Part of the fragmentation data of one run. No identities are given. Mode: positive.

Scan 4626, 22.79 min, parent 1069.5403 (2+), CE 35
[398.4391 9]
[416.3616 50]
[417.4638 7]
[560.5135 8]
[578.4568 100]
[579.5731 20]
[730.4568 8]
[750.5140 4]
[760.9935 4]
[811.5973 29]
[841.4005 8]
[842.0117 7]
[882.4669 6]
[907.2692 7]
[922.7085 14]
[958.5924 28]
[973.6920 12]
[988.4487 34]
[989.0774 18]
[1003.8296 25]
[1039.7415 76]
[1044.3450 12]
[1045.3044 5]
[1104.3918 10]
[1105.3386 4]
[1206.3649 8]
[1266.6121 6]
[1428.6667 6]
[1500.4968 28]
[1501.4503 18]
[1560.5397 41]
[1561.6555 21]
[1662.6212 14]
[1663.5782 5]
[1722.6091 19]
[1723.5038 14]

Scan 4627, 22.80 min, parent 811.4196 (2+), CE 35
[308.1736 3]
[421.2260 1]
[439.1870 1]
[456.2805 1]
[539.4921 1]
[666.1639 9]
[666.9048 2]
[671.5803 2]
[679.8132 9]
[680.4768 48]
[681.3618 3]
[722.9488 16]
[727.7965 3]
[728.5351 5]
[736.9749 100]
[737.9455 4]
[779.9505 1]
[788.5212 16]
[793.5543 7]
[794.3252 3]
[802.3091 5]
[994.4039 1]
[995.4583 3]
[1065.5698 3]
[1066.4670 8]
[1067.4613 2]
[1164.4927 8]
[1165.4872 15]
[1166.5685 5]
[1221.6639 4]
[1222.5217 5]
[1223.5973 3]

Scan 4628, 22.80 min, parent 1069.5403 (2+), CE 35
[398.4758 6]
[416.4300 62]
[560.4873 8]
[578.4253 100]
[583.4520 5]
[606.3088 3]
[613.4042 3]
[730.4110 7]
[745.2969 17]
[811.4818 21]
[841.5032 27]
[882.3571 9]
[889.2053 5]
[892.5603 10]
[907.2833 25]
[922.5616 22]
[958.4224 17]
[973.5306 8]
[988.4310 30]
[1003.4041 24]
[1033.5524 3]
[1034.4764 7]
[1039.3774 71]
[1044.4945 11]
[1104.3115 12]
[1206.2979 6]
[1225.7388 6]
[1266.3434 7]
[1368.4486 4]
[1428.3523 8]
[1500.4713 33]
[1560.4285 47]
[1590.6118 5]
[1662.4506 21]
[1681.8235 7]
[1722.5475 35]

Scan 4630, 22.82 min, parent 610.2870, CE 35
[175.2156 1]
[192.2436 2]
[195.0387 16]
[196.1313 6]
[224.1981 2]
[225.0988 1]
[236.1185 6]
[334.3677 2]
[336.3053 1]
[337.3175 1]
[338.2776 1]
[349.3073 2]
[355.2025 2]
[365.2919 7]
[366.2233 15]
[367.3784 2]
[368.2063 5]
[369.1773 12]
[381.1646 1]
[397.2537 40]
[398.2739 100]
[399.3594 2]
[404.4146 1]
[405.2230 1]
[414.3273 2]
[434.3032 3]
[435.2919 3]
[436.3964 9]
[437.3221 11]
[448.2327 47]
[449.2139 86]
[450.2141 1]
[561.2548 1]
[578.3185 38]
[592.2049 5]
[593.2053 2]

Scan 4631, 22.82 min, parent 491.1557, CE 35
[145.1503 6]
[163.0987 100]
[181.1564 23]
[211.1605 3]
[226.0200 3]
[227.2088 3]
[252.8009 1]
[257.2754 2]
[266.1705 1]
[279.2059 2]
[285.0505 2]
[305.6718 3]
[306.9518 6]
[325.1813 60]
[328.2006 2]
[329.2738 4]
[339.2868 2]
[365.2185 1]
[371.2384 2]
[401.1990 1]
[409.0128 1]
[410.9133 2]
[419.3707 2]
[428.7391 3]
[430.3597 4]
[437.2414 4]
[441.1116 2]
[445.3566 7]
[455.0565 6]
[459.3265 2]
[462.3980 2]
[463.4635 2]
[472.3965 4]
[473.1867 20]
[474.8421 1]
[481.8211 1]

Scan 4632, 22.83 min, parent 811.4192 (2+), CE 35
[308.2770 3]
[439.3406 1]
[456.1854 2]
[538.2208 2]
[666.2836 11]
[666.9168 2]
[671.9255 1]
[679.8877 8]
[680.4904 34]
[681.4774 1]
[722.8873 9]
[728.1736 4]
[736.9570 100]
[738.1180 3]
[779.6108 1]
[780.4680 1]
[788.4321 16]
[789.1620 4]
[793.5924 7]
[794.3109 3]
[802.1511 3]
[994.5808 2]
[995.4411 3]
[1065.3809 4]
[1066.4312 6]
[1067.3765 1]
[1164.6124 7]
[1165.4785 15]
[1166.5374 5]
[1182.7144 1]
[1221.4722 2]
[1222.5259 9]
[1223.6396 3]

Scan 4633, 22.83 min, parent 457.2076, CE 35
[133.1371 1]
[149.1387 5]
[151.1879 4]
[165.1942 10]
[191.1287 8]
[193.1568 1]
[209.1685 100]
[421.2519 3]
[439.0086 15]

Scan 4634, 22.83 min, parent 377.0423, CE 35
[307.9568 28]
[309.0475 100]

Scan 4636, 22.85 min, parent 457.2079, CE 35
[133.0919 2]
[191.1559 16]
[209.2404 100]
[377.1842 1]
[403.1675 2]
[421.1155 8]
[438.2931 3]
[438.9599 28]

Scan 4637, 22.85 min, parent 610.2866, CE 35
[192.0950 1]
[193.1983 1]
[195.0456 13]
[196.1222 6]
[236.2260 5]
[237.1522 3]
[254.3201 1]
[334.2973 1]
[336.2522 1]
[337.2733 3]
[338.2067 1]
[349.1984 2]
[365.2208 7]
[366.2034 14]
[368.2634 7]
[369.2679 8]
[381.1281 2]
[397.2593 41]
[398.3447 100]
[414.3618 2]
[434.1125 1]
[435.3531 3]
[436.2068 5]
[437.1245 13]
[448.2142 42]
[449.2277 93]
[450.2823 2]
[561.2493 2]
[577.6964 4]
[578.4174 26]
[592.2900 6]
[593.2618 5]

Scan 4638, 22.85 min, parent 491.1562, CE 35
[163.0297 100]
[181.0559 29]
[265.2042 2]
[279.2481 3]
[295.3674 1]
[301.0821 1]
[307.0846 7]
[308.3185 1]
[311.2306 4]
[315.1956 3]
[319.0119 3]
[322.1169 1]
[324.8980 88]
[329.2165 2]
[337.0458 1]
[339.2635 3]
[340.2216 1]
[366.1947 2]
[409.1044 1]
[413.3652 1]
[419.2776 3]
[445.2717 4]
[449.1253 1]
[455.4776 4]
[459.4565 1]
[463.1547 2]
[464.1576 1]
[469.3537 2]
[473.1419 24]
[474.2298 3]

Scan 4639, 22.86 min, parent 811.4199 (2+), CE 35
[308.2335 1]
[456.1676 1]
[539.3785 2]
[609.4197 1]
[627.3369 1]
[666.2179 11]
[666.9263 3]
[671.4507 1]
[680.2648 38]
[681.0057 13]
[714.1125 1]
[722.9911 13]
[728.0436 4]
[728.8592 1]
[736.9120 100]
[737.9365 4]
[780.4055 1]
[788.5399 18]
[789.5355 1]
[793.6241 9]
[802.3047 4]
[994.4678 2]
[995.3628 3]
[1065.3701 3]
[1066.4618 7]
[1067.4736 2]
[1164.5895 7]
[1165.5347 15]
[1166.5477 4]
[1167.4868 2]
[1221.5894 2]
[1222.4927 6]
[1223.5536 3]
[1359.5490 2]

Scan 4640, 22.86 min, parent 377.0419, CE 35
[308.0002 29]
[308.9876 100]

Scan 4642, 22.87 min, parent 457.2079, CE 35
[133.1563 5]
[137.1237 1]
[151.1876 3]
[165.2163 7]
[173.0684 1]
[191.1798 34]
[209.1867 69]
[249.0554 1]
[318.9967 1]
[377.2367 1]
[403.0743 2]
[421.0290 29]
[438.9472 100]

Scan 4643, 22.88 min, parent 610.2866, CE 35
[192.2296 2]
[193.2301 1]
[195.1051 17]
[196.0790 6]
[225.2209 1]
[236.1653 5]
[237.1426 4]
[289.3138 1]
[337.2943 2]
[349.3486 2]
[354.2335 1]
[365.1929 8]
[366.2070 14]
[368.1909 7]
[369.2376 10]
[380.2971 1]
[381.2455 2]
[397.2251 57]
[398.2806 100]
[399.2883 1]
[405.3289 2]
[413.3768 1]
[414.3553 3]
[434.4222 2]
[435.3615 3]
[436.2341 8]
[437.2863 12]
[448.2442 54]
[449.2280 100]
[450.4298 1]
[549.2487 1]
[561.3769 2]
[577.7265 12]
[578.3737 30]
[592.3100 6]
[593.3478 4]

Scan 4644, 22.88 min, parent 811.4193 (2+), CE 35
[308.1201 3]
[396.3226 1]
[421.1462 2]
[439.2143 2]
[456.3270 2]
[666.2567 11]
[666.9779 5]
[671.6696 3]
[680.2345 49]
[680.9786 16]
[715.0010 2]
[722.8872 13]
[723.9695 2]
[728.1008 6]
[736.7795 100]
[737.4830 37]
[780.4709 1]
[781.6208 1]
[788.3256 14]
[788.9340 14]
[793.6911 15]
[794.5235 3]
[795.3835 1]
[802.0840 4]
[994.3921 3]
[995.4509 4]
[1065.4020 3]
[1066.3892 7]
[1067.4822 2]
[1164.4333 8]
[1165.5172 25]
[1166.6141 6]
[1221.5021 3]
[1222.4675 9]
[1223.4216 3]
[1359.6538 1]

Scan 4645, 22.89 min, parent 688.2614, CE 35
[307.3163 11]
[328.2758 8]
[345.1690 20]
[346.1260 12]
[348.2193 12]
[369.2654 21]
[371.4352 19]
[430.9977 13]
[470.1034 10]
[476.1158 10]
[489.0808 31]
[492.2771 17]
[493.4974 21]
[511.4644 8]
[521.7213 9]
[526.2326 32]
[527.1126 9]
[565.3620 13]
[566.9634 16]
[572.3925 19]
[599.0842 12]
[616.2620 14]
[623.2499 35]
[628.1458 22]
[634.2761 47]
[635.4653 13]
[644.4805 9]
[652.3442 81]
[653.2488 8]
[656.6673 7]
[657.9705 14]
[660.7080 13]
[663.0777 56]
[669.7320 62]
[670.4827 100]
[671.2170 21]

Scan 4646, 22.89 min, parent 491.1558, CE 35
[163.1170 100]
[181.1384 23]
[205.2199 3]
[279.1000 30]
[287.3413 2]
[295.1378 2]
[297.0699 6]
[305.3337 2]
[311.1733 21]
[313.3061 7]
[315.2265 15]
[319.0894 13]
[324.3243 11]
[325.1415 60]
[326.1334 9]
[327.9269 6]
[329.1217 8]
[333.3573 4]
[360.2024 6]
[361.2687 2]
[370.0648 3]
[371.4060 2]
[401.7675 4]
[410.0604 9]
[411.7137 3]
[427.2938 5]
[437.3837 5]
[444.4848 7]
[445.2082 7]
[446.4146 2]
[454.8983 10]
[455.6806 4]
[459.3675 3]
[471.5122 3]
[473.2546 52]
[474.2020 6]

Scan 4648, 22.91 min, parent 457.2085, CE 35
[149.1462 2]
[191.1312 30]
[209.0954 27]
[231.0158 1]
[249.1315 2]
[334.8836 1]
[336.9356 1]
[377.0603 1]
[394.9395 1]
[403.1581 5]
[420.9947 18]
[439.0101 100]
[440.0885 1]

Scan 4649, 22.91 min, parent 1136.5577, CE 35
[429.1970 2]
[435.2876 1]
[440.3332 1]
[458.3892 7]
[591.3036 1]
[620.3954 3]
[944.4493 2]
[1058.5359 2]
[1076.4464 100]
[1118.4368 8]

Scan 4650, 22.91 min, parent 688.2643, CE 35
[214.9541 12]
[273.2887 8]
[303.1418 7]
[345.0799 72]
[349.3312 11]
[370.0109 12]
[376.4419 13]
[398.1627 8]
[404.2884 7]
[468.3757 9]
[471.4055 7]
[481.1505 14]
[490.3531 14]
[505.6581 11]
[507.5284 10]
[508.2169 24]
[514.1222 13]
[525.3417 28]
[526.2811 19]
[547.2075 9]
[549.3577 17]
[550.2775 9]
[567.1917 9]
[576.4306 21]
[598.3154 21]
[601.7936 10]
[621.6977 11]
[632.8787 9]
[634.1603 25]
[643.3449 17]
[650.8235 28]
[652.2141 47]
[656.1306 17]
[664.0302 14]
[669.5594 100]
[670.2255 96]

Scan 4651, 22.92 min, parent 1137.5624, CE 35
[440.4673 1]
[458.4098 3]
[459.4849 3]
[621.2850 1]
[945.3484 2]
[1005.4689 1]
[1076.4944 10]
[1077.4924 100]
[1119.5547 8]

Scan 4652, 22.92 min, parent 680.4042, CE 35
[255.2471 1]
[273.2583 2]
[435.3152 3]
[507.2435 2]
[519.3124 2]
[591.2620 4]
[606.1840 8]
[620.3439 100]
[662.5135 4]

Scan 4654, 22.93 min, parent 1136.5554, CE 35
[429.2011 1]
[435.1268 1]
[458.4078 8]
[518.4266 1]
[620.4403 2]
[944.5396 2]
[1004.4437 1]
[1058.5076 2]
[1076.4341 100]
[1118.5488 8]

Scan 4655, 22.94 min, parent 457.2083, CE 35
[133.1605 5]
[151.1527 1]
[165.1095 2]
[173.2223 1]
[191.1693 33]
[209.1841 22]
[377.0341 1]
[395.1164 2]
[403.0310 7]
[421.0996 24]
[438.3200 11]
[439.0602 100]

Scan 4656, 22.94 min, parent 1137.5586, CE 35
[429.2432 2]
[444.2049 1]
[458.3495 4]
[459.4863 3]
[518.3419 1]
[620.3281 2]
[621.4312 2]
[944.4058 1]
[945.4802 2]
[1005.5057 1]
[1076.5081 31]
[1077.4319 100]
[1118.4701 1]
[1119.4971 9]

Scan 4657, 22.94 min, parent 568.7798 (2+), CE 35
[224.1933 5]
[236.3602 5]
[254.3129 5]
[255.1188 8]
[299.7317 6]
[301.9902 13]
[338.1465 5]
[365.1058 8]
[372.2738 5]
[389.1407 10]
[397.1835 6]
[406.0316 19]
[407.4536 7]
[430.8946 15]
[441.6243 7]
[449.2725 8]
[452.1845 7]
[463.1783 6]
[473.3274 14]
[487.1183 15]
[497.1248 8]
[509.3317 6]
[511.2725 6]
[514.3046 16]
[518.7875 5]
[523.1539 6]
[525.3363 6]
[532.3099 19]
[539.2823 7]
[540.3608 16]
[547.7714 43]
[550.2604 100]
[551.1164 24]
[552.6422 5]
[559.4409 8]
[727.0355 9]

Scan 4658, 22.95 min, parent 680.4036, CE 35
[273.2077 2]
[435.2878 2]
[507.1923 3]
[519.3300 3]
[591.3084 4]
[606.2411 8]
[620.3666 100]
[662.4783 4]

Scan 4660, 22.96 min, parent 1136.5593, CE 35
[429.2753 2]
[440.3642 1]
[458.4020 6]
[518.3275 1]
[591.1543 1]
[620.4075 3]
[944.3304 1]
[1004.3572 1]
[1058.5176 1]
[1076.3849 100]
[1118.4902 9]

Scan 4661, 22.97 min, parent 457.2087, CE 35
[151.2001 4]
[165.1530 9]
[191.0794 35]
[193.1678 4]
[209.1539 78]
[215.2619 1]
[230.9574 2]
[268.9554 1]
[335.1189 2]
[394.8824 4]
[403.0425 5]
[421.0008 29]
[438.8991 100]
[439.8885 2]

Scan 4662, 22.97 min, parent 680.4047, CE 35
[255.2211 1]
[273.2865 2]
[435.3033 2]
[507.2441 2]
[519.2527 2]
[591.1428 4]
[605.7585 1]
[606.3589 7]
[620.3886 100]
[662.4191 4]

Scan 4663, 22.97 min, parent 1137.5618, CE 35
[429.2661 2]
[458.4095 5]
[459.4243 5]
[519.4348 1]
[606.3107 1]
[620.4215 2]
[621.4018 1]
[945.4309 4]
[1076.8527 36]
[1077.4901 100]
[1119.5869 11]

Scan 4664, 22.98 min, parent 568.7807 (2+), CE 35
[211.2234 10]
[223.2491 13]
[234.4116 9]
[298.0388 11]
[299.2964 17]
[312.1003 9]
[356.9197 10]
[361.0233 14]
[380.2870 10]
[384.1527 8]
[388.2425 11]
[393.1766 16]
[407.1237 13]
[414.2607 17]
[435.5372 11]
[444.5380 20]
[472.7167 10]
[478.4155 10]
[487.7461 20]
[519.3018 18]
[522.4745 15]
[532.0558 53]
[532.8387 13]
[533.4573 17]
[546.9330 12]
[548.2474 31]
[550.0944 100]
[551.2643 44]
[552.1146 24]
[553.5958 20]
[559.1376 9]
[589.3450 8]
[651.0509 12]
[712.8089 10]
[777.6741 9]
[973.6402 14]

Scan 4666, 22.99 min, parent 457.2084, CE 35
[151.1302 24]
[157.0850 2]
[165.1444 10]
[175.0556 2]
[189.1559 4]
[191.1195 20]
[197.8868 3]
[203.2470 3]
[209.1617 100]
[209.7919 1]
[261.1056 5]
[273.2589 1]
[283.3202 2]
[294.9670 5]
[313.3012 2]
[336.8676 2]
[338.1849 2]
[357.7661 4]
[369.3679 3]
[375.0049 4]
[395.0862 3]
[397.2939 6]
[420.8891 12]
[428.2081 1]
[429.3725 2]
[439.1462 39]
[440.3886 11]
[442.2066 2]

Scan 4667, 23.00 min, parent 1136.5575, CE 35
[429.1815 2]
[458.3297 6]
[518.2356 1]
[620.3954 2]
[944.3953 2]
[1004.4534 1]
[1058.4062 1]
[1076.3796 100]
[1118.4331 10]

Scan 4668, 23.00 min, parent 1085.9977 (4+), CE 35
[1019.2283 4]
[1020.6201 7]
[1021.8125 4]
[1024.6865 9]
[1028.7205 5]
[1037.0579 7]
[1045.8713 20]
[1048.3898 5]
[1050.1946 10]
[1052.9504 15]
[1057.2229 31]
[1203.4923 4]
[1253.7795 4]
[1266.9946 4]
[1278.9543 4]
[1317.0162 11]
[1328.7271 4]
[1338.2378 4]
[1348.4213 7]
[1349.5184 5]
[1350.8560 8]
[1355.6317 6]
[1356.5565 7]
[1360.0370 10]
[1362.4397 7]
[1365.6254 17]
[1370.3118 5]
[1371.5648 58]
[1374.8661 4]
[1385.0676 4]
[1397.1737 4]
[1400.0322 4]
[1403.5490 31]
[1404.3073 5]
[1409.3151 100]
[1410.2655 5]

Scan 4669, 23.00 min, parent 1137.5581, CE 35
[429.3150 2]
[440.3511 1]
[444.2791 2]
[458.4601 8]
[459.4382 2]
[500.4340 1]
[518.3500 1]
[519.2035 1]
[591.2708 1]
[606.2175 1]
[620.3723 3]
[944.4587 2]
[945.3766 2]
[1004.4053 1]
[1058.5526 1]
[1059.6318 1]
[1076.4816 100]
[1077.4250 70]
[1118.4076 8]
[1119.5271 6]

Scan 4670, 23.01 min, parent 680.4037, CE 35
[255.2474 1]
[273.2244 2]
[435.3204 2]
[507.2037 3]
[519.2859 3]
[591.2986 4]
[606.3206 8]
[620.3754 100]
[648.1643 1]
[662.3579 4]

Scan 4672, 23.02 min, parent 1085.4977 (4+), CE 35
[1022.2261 4]
[1025.0325 3]
[1028.8672 8]
[1037.5232 8]
[1039.3826 3]
[1041.9385 7]
[1043.8977 6]
[1046.3779 8]
[1048.3979 9]
[1049.2391 2]
[1050.5182 11]
[1052.9558 19]
[1057.4631 17]
[1070.4468 3]
[1285.4176 6]
[1288.8436 3]
[1300.2056 6]
[1305.4575 6]
[1316.2114 4]
[1328.1737 3]
[1349.4894 6]
[1354.6415 8]
[1355.4586 4]
[1356.6239 3]
[1357.6501 3]
[1360.1368 6]
[1365.7626 19]
[1366.7509 2]
[1371.7644 47]
[1393.9542 4]
[1394.6144 4]
[1398.1296 8]
[1400.3627 3]
[1403.2836 5]
[1403.9567 8]
[1409.4471 100]

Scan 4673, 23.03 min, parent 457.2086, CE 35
[151.1631 11]
[165.1923 10]
[191.2143 5]
[193.2269 3]
[209.1912 100]
[295.3348 2]
[317.1146 2]
[395.3145 2]
[399.0630 1]
[421.1227 11]
[429.9347 2]
[438.6871 8]
[439.4789 7]
[442.4173 3]
[448.8030 2]

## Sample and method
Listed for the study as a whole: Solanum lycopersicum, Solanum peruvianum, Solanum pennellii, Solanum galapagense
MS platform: LTQ-FT (Thermo Fisher Scientific)
Sample: tissue: fruit; cultivar: LA0372; organism: Solanum peruvianum
Study: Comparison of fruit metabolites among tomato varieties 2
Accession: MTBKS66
